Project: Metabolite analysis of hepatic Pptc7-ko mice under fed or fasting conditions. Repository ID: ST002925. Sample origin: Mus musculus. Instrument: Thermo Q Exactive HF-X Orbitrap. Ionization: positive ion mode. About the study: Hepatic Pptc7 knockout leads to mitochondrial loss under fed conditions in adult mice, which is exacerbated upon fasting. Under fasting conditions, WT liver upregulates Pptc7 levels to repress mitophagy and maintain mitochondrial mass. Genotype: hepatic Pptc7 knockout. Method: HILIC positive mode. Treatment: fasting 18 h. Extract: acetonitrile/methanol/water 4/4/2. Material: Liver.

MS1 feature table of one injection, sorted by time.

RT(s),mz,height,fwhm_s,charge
1117,90.0918,6.2e5,361,-
1117,139.0575,3.5e5,17,-
1121,123.5942,7.5e5,11,-
1121,111.0918,4.0e5,6,-
1122,247.1779,5.7e5,11,-
1123,206.0771,3.3e5,325,-
1131,120.0112,3.5e5,462,-
1139,205.1543,6.0e5,22,1
1139,139.0575,3.6e5,26,-
1148,139.0575,3.6e5,10,-
1157,260.1964,3.5e5,14,1
1162,179.1281,1.4e6,26,2
1163,357.2490,2.0e6,24,1
1164,161.1282,3.5e6,11,1
1166,72.0813,6.2e5,502,1
1167,144.1017,1.3e6,13,-
1169,139.0575,3.8e5,32,-
1172,165.0507,1.7e6,323,-
1183,120.0476,2.4e6,427,-
1187,139.0575,3.4e5,4,-
1188,216.0350,4.3e5,336,-
1196,139.0575,3.8e5,6,-
1196,136.0481,7.1e5,21,-
1199,139.0575,3.7e5,32,-
1202,175.1438,8.7e5,22,-
1228,202.9689,7.5e5,66,-
1228,284.9718,5.7e5,36,-
1228,120.9663,5.0e5,84,-
1228,156.0418,4.1e5,18,-
1233,139.0575,3.5e5,18,-
1235,140.0679,9.7e5,37,1
1235,90.0918,8.7e5,150,-
1235,130.0862,3.7e5,34,-
1236,104.1073,1.6e6,21,-
1236,126.0549,3.7e5,175,1
1243,74.0970,3.3e6,489,-
1247,274.9311,9.9e5,66,-
1247,352.9084,9.8e5,83,-
1247,430.8857,8.2e5,60,1
1247,508.8631,4.1e5,82,1
1254,301.1404,6.4e5,151,-
1254,310.2346,3.9e5,236,-
1254,139.0575,3.4e5,12,-
1261,298.1868,3.9e5,27,-
1265,113.1075,3.5e5,263,-
1266,128.9534,3.4e5,226,-
1267,173.0782,5.2e5,443,-
1267,124.0869,4.1e5,154,-
1269,96.0448,5.6e5,262,1
1270,288.2890,1.9e6,11,1
1270,316.3203,6.8e5,10,1
1270,212.0194,3.4e5,375,-
1271,302.3047,6.7e5,14,1
1272,274.2734,1.6e6,16,1
1272,90.0917,5.4e5,3,-
1272,128.9534,4.3e5,23,-
1273,332.3303,2.0e6,13,1
1274,680.4789,3.3e6,16,1
1274,721.5055,1.8e6,16,1
1274,701.4082,1.0e6,16,1
1274,230.2474,9.8e5,21,-
1274,726.4607,9.8e5,16,1
1274,256.2993,7.3e5,12,1
1274,244.2630,6.5e5,16,1
1274,750.5206,6.1e5,17,1
1274,258.2786,4.5e5,16,1
1274,607.3900,4.4e5,17,-
1274,313.2841,3.4e5,13,1
1276,72.0813,5.1e5,19,-
1278,666.4621,3.7e5,16,-
1279,120.0808,5.0e5,109,1
1283,512.5029,4.4e5,20,1
1293,540.5340,4.2e5,23,-
1296,130.1589,7.9e5,119,-
1314,123.9407,4.2e5,18,-
1317,124.0869,7.3e5,43,-
1318,104.1073,2.9e6,10,-
1319,461.2718,3.6e5,22,-
1320,268.9978,2.9e6,20,1
1320,332.3304,2.1e6,16,-
1320,758.5677,6.0e5,11,1
1321,186.9950,3.8e6,26,-
1321,351.0007,5.7e5,15,-
1321,140.0679,5.4e5,18,-
1322,701.4082,2.8e6,48,1
1322,376.2587,2.6e6,14,1
1322,708.5102,2.5e6,14,1
1322,721.5054,2.1e6,66,1
1322,393.2850,1.3e6,14,1
1322,460.2684,1.2e6,18,-
1322,453.1665,1.2e6,48,1
1322,607.3899,1.0e6,49,1
1322,256.2993,7.3e5,16,-
1322,727.4643,5.9e5,66,-
1322,333.3338,5.8e5,16,1
1322,438.1960,4.7e5,66,-
1322,366.9746,3.6e5,15,-
1323,284.9718,1.3e6,16,1
1323,124.0869,8.6e5,12,-
1323,271.9723,4.3e5,20,-
